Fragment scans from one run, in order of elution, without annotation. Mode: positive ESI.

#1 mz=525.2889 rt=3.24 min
<peaks>
84.044  45
86.096  99
110.071  50
116.069  46
119.050  53
120.079  114
129.101  85
136.073  53
157.085  46
201.118  54
227.178  53
240.137  46
525.288  999
</peaks>

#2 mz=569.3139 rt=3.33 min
<peaks>
110.072  49
120.082  84
129.101  123
136.075  60
201.128  38
213.122  39
244.089  38
249.158  52
251.144  39
455.259  38
503.208  44
569.312  999
</peaks>

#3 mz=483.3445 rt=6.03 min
<peaks>
299.258  47
437.261  166
481.264  33
483.344  999
</peaks>

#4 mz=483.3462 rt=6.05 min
<peaks>
155.010  48
299.259  184
364.931  49
437.267  136
483.346  999
</peaks>

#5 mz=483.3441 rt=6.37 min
<peaks>
480.315  41
481.328  232
483.345  999
</peaks>

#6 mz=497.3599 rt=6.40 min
<peaks>
245.191  82
407.197  59
495.320  121
497.358  999
</peaks>

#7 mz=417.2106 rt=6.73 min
<peaks>
81.069  34
83.085  43
99.081  43
171.012  41
185.154  129
245.064  39
327.177  999
328.183  168
355.217  45
357.186  280
358.191  55
387.199  600
388.201  100
417.209  739
</peaks>

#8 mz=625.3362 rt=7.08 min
<peaks>
331.954  21
393.970  33
455.988  26
475.993  41
477.989  49
540.006  140
541.007  25
558.018  43
622.029  999
623.032  266
625.335  21
</peaks>

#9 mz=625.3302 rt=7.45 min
<peaks>
393.969  32
413.978  24
455.985  27
475.993  29
477.989  46
540.006  126
541.007  24
558.016  31
622.029  999
623.032  269
625.334  37
</peaks>

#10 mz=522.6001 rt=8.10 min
<peaks>
270.316  52
522.598  999
</peaks>

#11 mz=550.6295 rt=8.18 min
<peaks>
296.334  52
550.630  999
</peaks>

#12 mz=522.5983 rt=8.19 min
<peaks>
194.939  73
296.342  37
522.597  999
</peaks>

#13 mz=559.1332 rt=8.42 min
<peaks>
254.893  16
559.132  999
</peaks>

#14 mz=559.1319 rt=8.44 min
<peaks>
90.978  30
158.963  20
559.131  999
</peaks>

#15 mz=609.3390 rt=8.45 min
<peaks>
184.891  18
607.327  65
609.340  999
</peaks>

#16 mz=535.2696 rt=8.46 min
<peaks>
80.947  274
223.064  541
267.000  121
281.054  105
282.314  107
284.331  115
285.012  218
286.010  92
299.061  204
300.061  105
355.064  243
356.070  100
357.068  90
506.224  109
507.270  116
535.273  999
</peaks>

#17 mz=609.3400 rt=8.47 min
<peaks>
327.223  15
607.321  53
609.339  999
</peaks>

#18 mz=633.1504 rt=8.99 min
<peaks>
80.946  11
184.889  12
224.068  11
227.048  12
242.842  12
301.057  15
356.074  15
357.068  30
358.069  16
373.099  13
633.150  999
</peaks>

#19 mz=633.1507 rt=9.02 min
<peaks>
227.042  11
268.007  10
299.063  11
301.053  9
357.065  20
358.065  10
633.151  999
</peaks>

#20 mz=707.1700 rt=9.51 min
<peaks>
169.050  9
184.890  18
224.064  17
283.051  12
286.008  16
299.061  19
301.058  8
355.069  24
356.069  8
357.071  28
358.069  15
359.021  11
360.028  11
361.023  13
373.091  12
374.104  10
429.096  9
705.525  11
707.168  999
</peaks>

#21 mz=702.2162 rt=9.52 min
<peaks>
149.045  100
167.055  133
223.064  346
224.064  114
225.050  97
242.843  109
266.996  93
281.051  126
285.008  211
286.009  108
297.081  115
299.062  237
341.017  205
342.020  129
355.070  999
356.066  264
357.064  254
358.065  102
359.029  365
361.031  169
371.101  452
372.104  87
429.090  133
430.091  89
445.117  92
699.493  115
</peaks>

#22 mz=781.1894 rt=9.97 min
<peaks>
149.050  15
167.056  17
184.891  17
223.061  28
224.064  18
225.060  33
226.040  12
281.049  16
282.047  15
284.810  11
285.006  20
286.011  18
287.007  26
297.083  12
299.065  53
300.060  22
301.061  29
341.019  30
343.017  31
355.069  60
356.074  52
357.068  87
358.072  28
359.032  32
359.071  16
360.031  16
361.025  40
371.100  13
372.103  16
373.100  11
429.091  12
430.087  21
431.087  17
446.122  15
447.122  12
781.186  999
</peaks>

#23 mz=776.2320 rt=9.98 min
<peaks>
73.047  73
80.948  58
115.962  59
149.043  98
197.075  56
223.064  310
224.066  50
225.041  167
226.042  60
227.034  56
239.094  87
266.997  122
281.054  163
282.050  89
285.010  269
297.085  96
298.083  68
299.062  420
300.065  153
303.022  53
341.019  135
355.071  999
356.069  448
357.069  284
358.068  68
359.027  372
360.030  163
361.026  167
371.098  351
372.106  144
373.094  107
415.037  53
416.040  58
429.089  275
430.092  173
446.117  131
</peaks>

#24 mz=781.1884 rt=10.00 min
<peaks>
224.064  43
267.106  21
281.047  27
283.049  22
285.007  28
299.059  47
300.055  40
301.060  33
341.018  20
343.014  41
355.072  78
356.069  73
357.069  90
358.061  36
359.026  30
361.030  49
373.091  49
385.221  19
430.089  36
431.091  24
781.187  999
</peaks>

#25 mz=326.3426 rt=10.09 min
<peaks>
74.060  61
97.068  54
115.074  69
115.965  150
125.017  43
192.871  60
210.880  66
215.889  166
220.869  107
222.865  43
230.868  47
233.899  157
235.892  42
238.880  110
243.884  55
245.878  54
251.911  65
261.889  79
326.342  999
</peaks>

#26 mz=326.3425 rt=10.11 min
<peaks>
80.948  36
83.084  47
116.971  59
118.966  34
215.887  119
220.867  53
228.897  46
232.868  45
233.898  155
235.896  39
238.878  71
243.890  94
245.879  66
251.912  85
258.889  40
261.896  137
262.893  34
279.905  43
326.341  999
</peaks>

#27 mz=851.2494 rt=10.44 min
<peaks>
73.047  43
149.046  79
167.055  120
221.084  60
223.064  186
224.063  77
225.043  75
239.092  37
266.999  69
267.998  34
281.051  116
282.063  32
285.008  109
286.007  42
297.082  158
299.064  254
300.062  120
301.061  39
341.019  194
343.018  37
355.070  999
356.072  329
357.068  147
358.073  46
359.029  326
360.032  78
361.029  92
371.100  366
372.101  112
373.099  71
429.089  283
430.089  52
431.082  66
445.123  102
503.109  58
504.102  32
</peaks>

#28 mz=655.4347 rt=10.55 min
<peaks>
209.078  20
228.148  31
255.133  24
417.239  28
445.270  186
446.272  63
460.294  771
461.300  228
462.301  35
478.298  16
655.434  999
</peaks>

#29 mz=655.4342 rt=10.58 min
<peaks>
80.946  37
137.056  45
179.066  31
190.897  32
209.079  38
228.146  33
365.147  30
417.244  40
445.274  302
446.273  92
460.296  770
461.300  302
478.313  34
653.367  32
655.435  999
</peaks>

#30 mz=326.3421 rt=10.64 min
<peaks>
74.062  98
109.065  42
115.964  207
116.971  113
121.104  51
123.041  38
123.080  68
126.970  54
133.975  42
139.077  37
192.869  64
194.870  55
210.883  73
212.942  44
215.889  322
216.890  43
217.885  73
220.871  152
222.869  69
228.895  96
230.865  53
233.899  206
235.896  104
236.900  39
238.878  127
240.878  41
243.886  110
245.881  52
251.912  157
253.908  44
261.891  139
263.892  60
279.905  53
281.899  38
284.327  47
326.342  999
</peaks>

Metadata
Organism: Mus musculus
Acquired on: maXis
Sample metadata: material: cecal contents; treatment: activating DREADD virus with C21; time: day 10 final; genotype: TH-Cre
